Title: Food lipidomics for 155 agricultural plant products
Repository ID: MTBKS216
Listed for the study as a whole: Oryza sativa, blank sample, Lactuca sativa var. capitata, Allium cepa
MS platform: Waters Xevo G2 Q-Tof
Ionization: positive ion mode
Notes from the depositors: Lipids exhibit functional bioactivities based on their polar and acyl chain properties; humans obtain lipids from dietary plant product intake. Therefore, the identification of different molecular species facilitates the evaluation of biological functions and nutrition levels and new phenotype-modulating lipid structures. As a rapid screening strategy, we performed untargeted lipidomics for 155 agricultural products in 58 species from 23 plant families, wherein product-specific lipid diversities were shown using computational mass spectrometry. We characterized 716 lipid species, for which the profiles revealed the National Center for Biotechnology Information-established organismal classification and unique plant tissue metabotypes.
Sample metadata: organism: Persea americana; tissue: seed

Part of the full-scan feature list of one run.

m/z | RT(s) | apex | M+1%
909.7521 | 539 | 4.4e2 | -
980.8913 | 539 | 3.3e2 | -
1004.8851 | 540 | 4.8e2 | 73
838.7749 | 541 | 1.1e3 | -
762.7635 | 541 | 8.7e2 | 37
950.7684 | 541 | 5.5e2 | -
301.2122 | 541 | 4.7e2 | -
987.8891 | 541 | 4.0e2 | -
198.1590 | 541 | 3.9e2 | -
877.8142 | 542 | 1.7e3 | -
1044.9175 | 542 | 1.4e3 | -
545.5024 | 542 | 4.3e2 | -
850.8039 | 542 | 3.5e2 | -
397.3807 | 543 | 1.6e3 | 43
967.8566 | 543 | 9.7e2 | -
999.8769 | 543 | 7.6e2 | -
984.8496 | 543 | 5.8e2 | -
986.8685 | 543 | 3.6e2 | -
395.3677 | 544 | 1.4e3 | 24
966.8341 | 544 | 6.6e2 | -
982.8647 | 544 | 5.3e2 | -
906.8257 | 544 | 5.0e2 | -
932.8322 | 544 | 4.8e2 | -
985.8909 | 544 | 4.7e2 | -
928.9681 | 544 | 3.6e2 | -
190.9574 | 545 | 1.2e3 | -
392.2880 | 545 | 5.7e2 | -
279.1626 | 545 | 3.8e2 | -
907.8174 | 545 | 3.3e2 | -
934.7764 | 546 | 8.8e2 | -
839.7854 | 546 | 5.3e2 | -
167.0312 | 546 | 4.7e2 | -
1000.8980 | 546 | 3.9e2 | -
129.1026 | 546 | 5.2e2 | -
409.3852 | 547 | 7.5e2 | -
1007.8809 | 547 | 3.9e2 | -
876.8203 | 548 | 9.0e2 | -
285.2176 | 548 | 4.5e2 | -
1085.9640 | 549 | 3.8e2 | 79
959.8069 | 550 | 1.4e3 | 83
960.8244 | 550 | 9.7e2 | -
1024.8917 | 550 | 7.2e2 | 103
982.8785 | 550 | 1.7e3 | 51
207.1589 | 550 | 6.8e2 | -
1010.9049 | 550 | 5.2e2 | -
1056.9330 | 550 | 4.8e2 | -
1071.9657 | 550 | 4.3e2 | -
1084.9430 | 550 | 4.3e2 | -
968.8662 | 551 | 7.4e2 | -
975.7828 | 551 | 7.3e2 | -
1070.9173 | 551 | 5.4e2 | -
1012.8583 | 551 | 4.8e2 | -
1010.8647 | 552 | 5.7e2 | -
392.2937 | 552 | 4.8e2 | -
219.1784 | 552 | 5.0e2 | -
878.8320 | 552 | 4.1e2 | -
999.8905 | 552 | 4.1e2 | -
125.1087 | 552 | 4.1e2 | -
918.8603 | 553 | 8.2e2 | -
171.1462 | 553 | 4.9e2 | -
877.8152 | 554 | 5.9e2 | -
151.1221 | 554 | 4.8e2 | -
199.1729 | 554 | 4.1e2 | -
147.9279 | 554 | 1.2e3 | -
128.1036 | 554 | 4.1e2 | -
171.1508 | 554 | 3.9e2 | -
853.8019 | 555 | 1.3e3 | -
427.3808 | 555 | 1.1e3 | -
893.8160 | 555 | 6.0e2 | -
966.8475 | 555 | 4.9e2 | -
129.0992 | 555 | 4.3e2 | -
984.8899 | 555 | 7.1e2 | -
1021.9084 | 555 | 6.7e2 | -
125.1068 | 555 | 3.7e2 | -
1290.4201 | 555 | 5.4e2 | -
906.8499 | 555 | 4.5e2 | -
722.6814 | 555 | 4.3e2 | -
1022.8824 | 556 | 7.2e2 | -
338.3459 | 556 | 4.6e2 | -
985.8162 | 556 | 3.5e2 | -
994.8818 | 556 | 5.1e2 | -
170.1289 | 556 | 1.3e3 | -
944.8636 | 556 | 9.9e2 | -
984.8802 | 556 | 1.1e3 | -
985.8400 | 556 | 8.2e2 | -
893.7947 | 556 | 3.9e2 | -
114.0903 | 556 | 3.3e2 | -
920.8595 | 557 | 1.4e3 | 80
167.0368 | 557 | 4.5e2 | -
983.8747 | 557 | 9.8e2 | -
883.7738 | 557 | 8.0e2 | 54
994.8985 | 557 | 6.1e2 | -
129.1029 | 557 | 6.0e2 | -
902.8042 | 557 | 3.3e2 | -
918.8428 | 558 | 1.3e3 | -
1022.9020 | 558 | 9.5e2 | 61
199.1618 | 558 | 4.8e2 | -
850.7803 | 558 | 4.6e2 | 62
947.8381 | 558 | 9.1e2 | -
1021.8943 | 558 | 8.7e2 | -
960.8706 | 558 | 4.5e2 | -
910.7950 | 559 | 1.3e3 | 26
997.8772 | 559 | 4.9e2 | -
199.1716 | 559 | 4.8e2 | -
1035.9350 | 559 | 3.4e2 | -
909.7856 | 560 | 1.2e3 | -
917.8183 | 560 | 4.6e2 | -
423.3982 | 560 | 9.8e2 | -
958.8826 | 560 | 8.8e2 | 40
720.6707 | 560 | 6.8e2 | -
424.4070 | 560 | 3.8e2 | -
933.8660 | 561 | 1.3e3 | 28
974.8862 | 561 | 1.1e3 | 53
948.8919 | 561 | 8.3e2 | -
986.8792 | 561 | 4.0e2 | -
1046.9239 | 561 | 3.3e2 | -
818.7650 | 562 | 3.7e2 | -
783.5152 | 562 | 3.3e2 | -
737.6841 | 564 | 7.8e2 | -
934.8557 | 564 | 6.1e2 | -
1047.9390 | 564 | 4.7e2 | -
301.2181 | 564 | 3.7e2 | -
910.8090 | 565 | 3.8e2 | -
944.8975 | 565 | 3.6e2 | -
935.8117 | 567 | 1.1e3 | 47
735.6771 | 567 | 6.6e2 | -
936.8074 | 567 | 6.3e2 | -
190.9586 | 568 | 9.7e2 | -
690.5017 | 568 | 3.7e2 | -
974.9269 | 568 | 3.6e2 | -
959.8689 | 569 | 1.4e3 | -
970.8785 | 569 | 8.4e2 | -
183.1502 | 569 | 5.8e2 | -
1009.8814 | 569 | 5.6e2 | -
999.9182 | 570 | 1.7e3 | -
961.8305 | 570 | 1.2e3 | -
1000.9048 | 570 | 9.8e2 | -
1026.9202 | 570 | 5.4e2 | -
125.1086 | 570 | 5.0e2 | -
961.8175 | 571 | 1.7e3 | -
985.8940 | 571 | 5.9e2 | -
171.1528 | 571 | 3.8e2 | -
1086.9648 | 572 | 6.8e2 | 30
151.1226 | 572 | 4.7e2 | -
1010.8854 | 573 | 4.6e2 | -
427.3791 | 573 | 4.5e2 | -
167.0332 | 573 | 3.9e2 | -
129.0988 | 573 | 4.9e2 | -
960.8823 | 573 | 4.3e2 | -
251.1882 | 573 | 3.3e2 | -
128.1076 | 573 | 6.9e2 | -
932.8419 | 573 | 6.1e2 | 90
824.7485 | 573 | 3.7e2 | -
1023.9184 | 574 | 1.2e3 | -
971.8851 | 574 | 9.1e2 | -
995.8837 | 574 | 4.9e2 | 77
919.8614 | 574 | 7.4e2 | -
409.3778 | 574 | 6.2e2 | -
209.0811 | 574 | 4.0e2 | -
183.1427 | 574 | 3.6e2 | -
545.5000 | 574 | 1.1e3 | -
994.8683 | 574 | 9.5e2 | -
149.0227 | 574 | 8.6e2 | -
139.0426 | 574 | 5.8e2 | -
1009.9089 | 574 | 4.6e2 | -
169.1330 | 574 | 1.1e3 | -
301.2168 | 574 | 6.0e2 | -
758.5666 | 574 | 3.7e2 | -
1010.9094 | 575 | 8.6e2 | -
986.9039 | 575 | 3.7e2 | -
996.9033 | 575 | 6.4e2 | -
972.8821 | 575 | 4.8e2 | -
1028.9249 | 575 | 3.5e2 | -
947.8765 | 575 | 5.7e2 | -
129.1035 | 575 | 4.9e2 | -
876.7942 | 575 | 4.5e2 | -
961.8820 | 575 | 3.9e2 | -
1026.8673 | 575 | 3.8e2 | -
392.2841 | 576 | 6.5e2 | -
171.1495 | 576 | 5.4e2 | -
427.3836 | 576 | 4.8e2 | -
125.1053 | 576 | 1.0e3 | -
874.7841 | 576 | 7.3e2 | -
1025.9270 | 576 | 7.8e2 | -
1073.9538 | 577 | 3.4e2 | -
1026.9034 | 577 | 4.9e2 | 82
128.1076 | 577 | 5.8e2 | -
409.3842 | 577 | 3.8e2 | -
207.1576 | 577 | 3.6e2 | -
1011.9331 | 577 | 3.4e2 | -
959.8714 | 578 | 1.6e3 | -
427.3783 | 578 | 7.2e2 | -
338.3320 | 578 | 5.1e2 | -
758.5420 | 578 | 4.0e2 | -
1072.9444 | 578 | 4.0e2 | -
810.7584 | 578 | 3.6e2 | -
988.8328 | 578 | 3.5e2 | 52
999.9319 | 578 | 8.4e2 | -
900.7911 | 578 | 5.8e2 | -
1053.9248 | 578 | 4.0e2 | -
1023.9135 | 579 | 1.3e3 | -
961.8294 | 579 | 7.1e2 | 64
1026.9456 | 579 | 4.4e2 | -
987.8473 | 579 | 1.1e3 | -
155.1151 | 579 | 4.1e2 | -
920.8265 | 579 | 3.6e2 | -
1027.9149 | 579 | 4.1e2 | -
139.1278 | 579 | 3.9e2 | -
919.8474 | 580 | 1.3e3 | 42
1010.8970 | 580 | 8.3e2 | -
190.9570 | 580 | 1.0e3 | -
960.8849 | 580 | 8.8e2 | 59
195.1221 | 580 | 4.4e2 | -
301.2066 | 580 | 4.0e2 | -
848.7744 | 580 | 3.7e2 | -
877.8094 | 580 | 3.5e2 | -
111.0919 | 580 | 7.3e2 | -
790.8005 | 580 | 4.6e2 | -
880.8489 | 580 | 3.6e2 | -
875.8033 | 581 | 5.1e2 | -
735.6584 | 581 | 4.7e2 | -
1052.9151 | 581 | 4.5e2 | -
946.8961 | 581 | 6.9e2 | -
338.3401 | 581 | 5.9e2 | -
872.7653 | 581 | 4.7e2 | -
397.3816 | 581 | 4.0e2 | -
188.9578 | 581 | 8.3e2 | -
427.3723 | 581 | 4.9e2 | -
139.1232 | 582 | 6.5e2 | -
309.2263 | 582 | 4.2e2 | -
392.2853 | 582 | 6.3e2 | -
151.1204 | 582 | 5.4e2 | -
170.1322 | 582 | 1.0e3 | -
207.1630 | 582 | 5.0e2 | -
1012.9075 | 582 | 4.5e2 | -
130.0488 | 582 | 3.4e2 | -
733.6518 | 583 | 7.3e2 | -
881.8341 | 583 | 4.9e2 | -
874.7769 | 583 | 4.9e2 | -
190.9591 | 583 | 8.8e2 | -
207.1554 | 583 | 5.9e2 | -
1014.9078 | 583 | 4.9e2 | -
970.8796 | 583 | 1.6e3 | 79
1024.9748 | 584 | 6.0e2 | -
987.9137 | 584 | 6.0e2 | -
985.8924 | 584 | 1.0e3 | 77
169.1348 | 584 | 1.3e3 | -
149.0225 | 584 | 1.1e3 | -
1015.8866 | 584 | 3.6e2 | -
237.1856 | 584 | 3.4e2 | -
149.0243 | 585 | 9.0e2 | -
188.9484 | 585 | 9.8e2 | -
880.8360 | 585 | 8.2e2 | -
1013.9223 | 585 | 4.3e2 | -
1012.9222 | 585 | 4.1e2 | -
975.8943 | 585 | 8.7e2 | -
1011.9014 | 585 | 4.9e2 | -
199.1705 | 585 | 4.1e2 | -
874.7879 | 585 | 4.0e2 | -
206.1533 | 585 | 3.3e2 | -
1024.9160 | 586 | 7.7e2 | -
985.9081 | 586 | 7.3e2 | -
972.8781 | 586 | 6.5e2 | -
167.0342 | 586 | 6.1e2 | -
1009.9076 | 586 | 3.6e2 | -
989.9009 | 586 | 3.5e2 | -
935.8720 | 586 | 6.1e2 | -
111.0927 | 586 | 5.5e2 | -
948.8800 | 586 | 5.8e2 | -
301.2159 | 586 | 5.3e2 | -
987.9003 | 586 | 4.4e2 | -
188.9585 | 587 | 1.1e3 | -
151.1209 | 587 | 9.4e2 | -
1023.8960 | 587 | 6.1e2 | -
1027.9146 | 587 | 4.2e2 | -
984.8839 | 587 | 1.4e3 | 48
1008.9236 | 587 | 4.8e2 | -
1003.9063 | 587 | 3.3e2 | -
1023.9131 | 587 | 9.1e2 | -
1024.9335 | 587 | 9.0e2 | -
937.8024 | 587 | 5.1e2 | -
976.8655 | 587 | 5.0e2 | -
1049.9326 | 587 | 4.7e2 | -
139.1200 | 587 | 4.5e2 | -
142.1233 | 587 | 3.3e2 | -
937.8334 | 587 | 9.3e2 | -
279.1562 | 587 | 5.1e2 | -
976.8989 | 587 | 4.2e2 | -
947.8731 | 588 | 8.2e2 | -
170.1287 | 588 | 1.5e3 | -
876.8076 | 588 | 7.1e2 | 84
848.7696 | 588 | 3.5e2 | -
1024.9180 | 588 | 8.8e2 | -
1009.8918 | 588 | 6.7e2 | 88
908.8471 | 588 | 6.5e2 | -
1048.9382 | 588 | 5.5e2 | -
171.1476 | 588 | 5.3e2 | -
251.1818 | 588 | 4.1e2 | -
1003.9201 | 588 | 3.3e2 | -
147.9326 | 589 | 1.4e3 | -
937.8176 | 589 | 8.2e2 | -
996.8908 | 589 | 5.8e2 | -
984.9127 | 589 | 4.6e2 | -
1014.9255 | 589 | 3.3e2 | -
945.8619 | 589 | 5.6e2 | -
1049.9625 | 589 | 4.3e2 | -
183.1453 | 589 | 6.3e2 | -
961.8911 | 589 | 5.3e2 | -
128.1075 | 589 | 5.0e2 | -
155.1139 | 589 | 3.9e2 | -
964.8396 | 589 | 3.6e2 | -
1000.9201 | 590 | 1.4e3 | -
1010.8976 | 590 | 3.9e2 | -
935.8865 | 590 | 3.3e2 | -
972.8962 | 590 | 1.1e3 | -
129.1019 | 590 | 6.0e2 | -
988.9081 | 590 | 5.6e2 | -
1002.9096 | 590 | 4.7e2 | 58
937.8319 | 590 | 4.1e2 | -
149.9307 | 590 | 1.3e3 | -
423.3974 | 590 | 1.2e3 | 23
946.8884 | 590 | 5.0e2 | -
945.8761 | 590 | 4.6e2 | -
986.9359 | 590 | 3.2e2 | -
170.1316 | 590 | 1.1e3 | -
169.1356 | 590 | 6.3e2 | -
1023.9225 | 590 | 5.2e2 | -
877.8153 | 590 | 3.5e2 | -
183.1517 | 591 | 4.6e2 | -
876.7978 | 591 | 4.2e2 | -
139.1260 | 591 | 3.8e2 | -
954.7985 | 591 | 3.6e2 | -
1000.9103 | 591 | 1.3e3 | 64
423.3917 | 591 | 7.6e2 | 36
986.8738 | 591 | 6.8e2 | 31
647.6781 | 591 | 5.4e2 | -
1001.8644 | 591 | 3.3e2 | -
188.9576 | 591 | 9.0e2 | -
1011.9134 | 591 | 8.2e2 | -
975.9110 | 591 | 5.9e2 | -
279.1564 | 591 | 5.6e2 | -
207.1570 | 591 | 4.8e2 | -
722.6833 | 591 | 4.3e2 | -
962.8932 | 591 | 4.2e2 | -
1376.3088 | 591 | 3.9e2 | -
996.8881 | 592 | 7.7e2 | -
1013.9086 | 592 | 5.5e2 | -
961.8768 | 592 | 5.5e2 | -
301.2106 | 592 | 5.4e2 | 34
690.4979 | 592 | 3.9e2 | -
947.8935 | 592 | 3.8e2 | -
1075.9617 | 592 | 3.6e2 | -
999.9290 | 592 | 7.9e2 | -
151.1245 | 592 | 3.4e2 | -
398.3845 | 592 | 1.0e3 | -
691.7141 | 592 | 8.7e2 | -
1011.9039 | 592 | 8.1e2 | -
1375.3179 | 592 | 5.5e2 | -
665.7003 | 592 | 5.4e2 | -
427.3857 | 592 | 4.9e2 | -
398.3776 | 593 | 1.7e3 | -
690.7200 | 593 | 1.2e3 | -
147.9304 | 593 | 1.2e3 | -
975.8303 | 593 | 7.5e2 | -
738.7052 | 593 | 3.4e2 | -
998.9009 | 593 | 8.3e2 | -
1012.9269 | 593 | 7.8e2 | -
392.2852 | 593 | 7.0e2 | -
906.8228 | 593 | 4.1e2 | -
1025.9107 | 593 | 4.0e2 | -
996.9177 | 593 | 9.8e2 | -
975.8777 | 593 | 8.9e2 | -
696.6625 | 593 | 1.7e3 | -
111.0902 | 593 | 5.7e2 | -
877.8063 | 594 | 6.0e2 | -
1002.9228 | 594 | 5.9e2 | -
737.6968 | 594 | 3.5e2 | -
987.9139 | 594 | 5.6e2 | -
974.8997 | 595 | 1.5e3 | -
1012.9140 | 595 | 1.2e3 | 63
1376.2947 | 595 | 6.3e2 | -
938.8237 | 595 | 5.9e2 | -
849.7640 | 595 | 3.7e2 | -
937.8171 | 595 | 5.1e2 | -
973.8915 | 595 | 1.3e3 | -
251.1872 | 595 | 3.8e2 | -
997.8978 | 595 | 5.9e2 | -
690.5096 | 596 | 3.3e2 | -
964.8380 | 596 | 9.2e2 | -
876.7992 | 596 | 4.8e2 | -
285.2231 | 596 | 3.5e2 | -
128.1068 | 596 | 3.3e2 | -
1002.9007 | 596 | 1.3e3 | -
690.7094 | 596 | 6.2e2 | 57
1075.9634 | 596 | 5.9e2 | -
167.0332 | 596 | 4.9e2 | -
419.3034 | 596 | 4.9e2 | -
1029.9238 | 596 | 4.9e2 | -
338.3448 | 596 | 4.2e2 | -
722.6778 | 596 | 3.8e2 | -
